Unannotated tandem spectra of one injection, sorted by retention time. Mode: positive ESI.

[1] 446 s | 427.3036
moz = [124.9958,163.0148,184.0726,216.9772,264.2659,343.1935,344.1929,345.2111,363.2126,427.3000]
y = [11,27,18,18,10,38,12,35,12,100]

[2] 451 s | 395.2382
moz = [98.9828,124.9971,184.0714,185.0773,236.2335,237.2386,263.2506,264.2687,303.1792,395.2386]
y = [6,15,88,7,16,14,9,17,11,100]

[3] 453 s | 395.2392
moz = [124.9979,184.0732,236.2355,262.2542,264.2645,285.1778,303.1803,339.1768,393.2248,395.2389]
y = [7,40,6,3,8,6,9,6,12,100]

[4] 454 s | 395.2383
moz = [98.9797,124.9999,184.0733,185.0764,236.2382,264.2686,335.1959,337.1624,393.2223,395.2360]
y = [6,14,100,6,25,15,8,9,24,26]

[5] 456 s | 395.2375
moz = [95.0713,124.9971,133.0988,184.0719,236.2362,237.2384,262.2512,264.2630,393.2266,395.2411]
y = [3,17,4,100,37,10,7,11,7,5]

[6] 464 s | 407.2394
moz = [124.9978,163.0199,181.0202,184.0714,262.2528,264.2655,265.2653,319.2056,351.1769,407.2395]
y = [2,2,2,26,2,12,3,2,4,100]

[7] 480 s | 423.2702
moz = [163.0134,174.9878,184.0738,185.0043,189.0027,257.9984,343.1978,345.2062,367.2093,423.2714]
y = [21,10,16,11,11,10,12,9,10,100]

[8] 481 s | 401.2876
moz = [123.0790,141.0891,151.0733,169.0849,184.0723,197.0786,198.0827,250.2515,264.2637,339.2196]
y = [41,16,72,58,86,100,15,14,31,29]

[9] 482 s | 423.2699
moz = [124.9988,152.9977,155.0138,163.0118,174.9858,184.0702,185.0091,189.0055,345.2073,423.2685]
y = [16,8,9,18,8,29,8,16,9,100]

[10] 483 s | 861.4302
moz = [147.0450,184.0728,185.0756,191.0735,225.0382,267.9996,283.9963,577.5230,603.5261,861.4337]
y = [4,47,4,6,4,7,17,5,8,100]

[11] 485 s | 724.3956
moz = [133.0829,145.0666,147.0462,184.0709,185.0760,189.0945,191.0706,225.0422,227.0197,295.1039]
y = [14,14,100,50,9,22,31,16,9,8]

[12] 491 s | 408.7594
moz = [86.0962,95.0836,124.9980,130.9987,163.0130,184.0720,185.0760,262.2582,264.2626,265.2716]
y = [8,7,16,6,10,100,6,11,28,11]

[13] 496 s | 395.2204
moz = [124.9958,148.9566,173.0091,174.9864,178.9985,184.0726,189.0063,236.2384,262.2516,264.2666]
y = [10,15,13,18,13,100,16,13,16,44]

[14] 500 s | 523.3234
moz = [104.1035,184.0714,391.1758,465.2448,466.2483,467.2599,468.2615,520.3331,521.3063,523.3229]
y = [1,9,1,4,2,7,1,1,28,100]

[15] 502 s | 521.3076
moz = [169.0477,184.0710,195.0641,213.0731,223.0575,241.0676,465.2474,466.2491,467.2525,521.3068]
y = [3,17,4,3,3,3,17,2,4,100]

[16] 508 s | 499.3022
moz = [124.9994,166.9808,167.0730,179.0306,184.0723,187.9830,221.0452,443.2408,497.2824,499.3033]
y = [5,6,7,13,9,7,8,7,14,100]

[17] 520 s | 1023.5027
moz = [147.0439,149.0388,184.0806,191.0715,193.0496,262.2234,262.2526,518.4954,519.4931,1023.5045]
y = [8,4,3,4,3,3,6,8,4,100]

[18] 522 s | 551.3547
moz = [124.9731,165.0906,166.0883,184.0750,212.9841,495.2087,495.2898,549.3392,551.3536]
y = [3,7,3,3,3,3,10,5,100]

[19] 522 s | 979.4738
moz = [145.0642,146.9773,147.0479,177.1104,184.0723,191.0729,219.0824,235.0958,299.0607,979.4791]
y = [5,5,13,5,20,17,5,6,7,100]

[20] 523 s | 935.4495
moz = [147.0459,184.0727,191.0578,195.0479,225.0367,305.9788,306.9793,932.5499,933.5123,935.4449]
y = [19,15,9,6,9,67,23,6,9,100]

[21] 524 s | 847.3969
moz = [145.0634,147.0449,184.0723,185.0742,191.0708,191.0967,235.0951,847.3972]
y = [2,7,100,5,4,2,2,90]

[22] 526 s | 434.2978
moz = [124.9951,140.9859,142.9960,153.0549,183.0284,184.0723,242.0746,258.0058,262.2508,264.2646]
y = [14,7,7,6,7,100,7,8,10,8]

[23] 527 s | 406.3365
moz = [82.0640,86.0945,124.9984,184.0717,185.0730,262.2534,263.2536,264.2657]
y = [2,3,9,100,3,15,6,16]

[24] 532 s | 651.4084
moz = [184.0712,185.0758,186.0759,264.2645,521.2684,593.3369,595.3469,596.3357,649.3943,651.4080]
y = [30,4,3,2,3,2,7,1,7,100]

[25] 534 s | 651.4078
moz = [184.0719,185.0757,595.3519,596.3412,649.3934,651.4071]
y = [31,10,7,2,12,100]

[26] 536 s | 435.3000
moz = [98.9773,124.9991,153.0163,184.0716,185.0771,238.0536,242.0773,260.2391,262.2518,276.9956]
y = [6,7,7,100,17,6,6,6,12,6]

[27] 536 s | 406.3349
moz = [86.0939,124.9975,184.0701,185.0745,186.0730,262.2498,263.2538,264.2679,265.2692]
y = [3,11,100,6,3,22,4,16,3]

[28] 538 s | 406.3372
moz = [86.0960,124.9977,184.0717,185.0747,262.2511,263.2557,264.2701,265.2697]
y = [4,13,100,9,23,3,13,3]

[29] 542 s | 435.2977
moz = [86.0971,124.9989,153.0190,155.0019,181.0474,184.0720,185.0768,259.9987,262.2536,264.2689]
y = [17,13,7,9,7,100,11,7,8,12]

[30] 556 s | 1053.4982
moz = [121.0328,133.0837,145.0662,147.0453,165.0574,189.0922,191.0739,225.0455,299.0621,1053.5127]
y = [4,7,6,19,4,7,5,5,5,100]

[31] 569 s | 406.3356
moz = [86.0949,124.9989,184.0712,185.0741,262.2504,263.2531,264.2690,265.2635]
y = [4,7,100,8,22,5,17,2]

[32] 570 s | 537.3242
moz = [253.0424,264.2604,282.2748,283.2815,309.1037,310.1083,365.1663,366.1670,421.2297,499.2722]
y = [63,5,32,6,100,23,74,19,7,11]

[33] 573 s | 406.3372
moz = [86.0946,124.9975,184.0715,185.0754,262.2502,263.2538,264.2686,265.2700]
y = [4,7,100,8,19,4,18,5]

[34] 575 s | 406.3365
moz = [86.0951,124.9981,184.0718,185.0744,262.2519,263.2537,264.2679,265.2707,266.2771]
y = [4,8,100,4,22,3,15,3,2]

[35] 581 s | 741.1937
moz = [149.0422,167.0526,184.0721,225.0432,239.0943,281.0491,299.0611,300.0622,359.0273,415.0337]
y = [11,14,100,13,22,13,51,12,26,12]

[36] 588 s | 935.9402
moz = [133.0867,147.0445,189.0926,191.0708,226.0374,235.0961,305.9792,306.9818,933.5825,935.9437]
y = [9,20,10,21,10,11,100,15,11,30]

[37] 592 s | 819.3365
moz = [86.0965,124.9982,146.9790,147.0439,184.0719,185.0772,186.0719,191.0759,299.0639,819.3348]
y = [2,3,5,3,100,9,2,3,3,26]

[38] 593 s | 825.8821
moz = [133.0844,145.0640,147.0449,177.1070,184.0725,185.0749,186.0801,191.0678,235.0936,825.8703]
y = [8,5,15,4,100,11,5,8,5,22]

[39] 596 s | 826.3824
moz = [133.0872,145.0651,147.0449,184.0720,185.0759,189.0941,191.0750,235.1168,569.3029,826.3811]
y = [6,6,8,100,12,5,9,4,6,20]

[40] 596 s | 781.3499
moz = [146.9831,147.0460,184.0724,189.0925,191.0697,356.0671,481.2629,599.5019,723.4836,781.3535]
y = [4,13,100,6,4,5,4,8,4,11]

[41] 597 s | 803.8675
moz = [145.0660,147.0470,184.0726,185.0746,189.0891,221.1406,239.0982,299.0565,300.0674,481.2662]
y = [7,11,100,13,4,4,7,5,5,4]

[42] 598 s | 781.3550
moz = [146.9799,147.0459,148.0461,177.1128,184.0730,185.0744,195.0491,599.5027,723.4984,781.3517]
y = [7,24,6,9,100,8,7,10,7,19]

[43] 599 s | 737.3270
moz = [145.0654,146.0040,147.0454,184.0714,185.0733,195.0494,277.2161,359.2587,735.5731,737.3275]
y = [11,5,10,100,19,7,5,10,7,9]

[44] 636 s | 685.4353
moz = [685.3203,685.4320]
y = [3,100]

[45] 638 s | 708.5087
moz = [439.1977,495.2639,496.2665,551.3259,552.3257,553.3380,607.3884,608.3950,663.4478,664.4598]
y = [19,74,28,100,30,9,94,26,47,27]

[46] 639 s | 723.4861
moz = [495.2637,496.2665,551.3272,552.3298,607.3842,608.3928,663.4500,664.4521,685.4351,686.4377]
y = [62,21,61,24,41,15,23,12,100,22]

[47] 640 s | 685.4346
moz = [685.2123,685.2637,685.4338]
y = [1,1,100]

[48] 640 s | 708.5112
moz = [439.2044,495.2645,496.2676,551.3261,552.3320,553.3361,607.3903,608.3977,663.4529,664.4590]
y = [15,100,33,90,35,9,76,38,34,18]

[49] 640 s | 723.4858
moz = [439.2022,495.2637,496.2677,551.3280,552.3315,607.3892,608.3916,663.4514,685.4348,686.4404]
y = [16,66,21,62,25,53,20,22,100,23]

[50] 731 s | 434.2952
moz = [86.0954,124.9986,163.0128,184.0715,185.0744,189.0048,256.0041,262.2513,264.2662,273.9973]
y = [5,11,13,100,5,6,6,10,11,5]

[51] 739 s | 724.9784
moz = [582.0217,663.9506,681.9552,683.9570,685.9542,701.9613,702.9735,703.9603,711.9572,713.9641]
y = [12,7,23,22,9,100,13,47,27,8]

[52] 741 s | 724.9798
moz = [582.0201,602.0215,637.9481,681.9557,683.9508,701.9628,702.9620,703.9617,711.9545,713.9548]
y = [9,7,8,12,26,100,13,42,14,12]

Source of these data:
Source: Homo sapiens
Mass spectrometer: maXis
Sample: material: plasma
Dataset: S aureus infection biomarkers
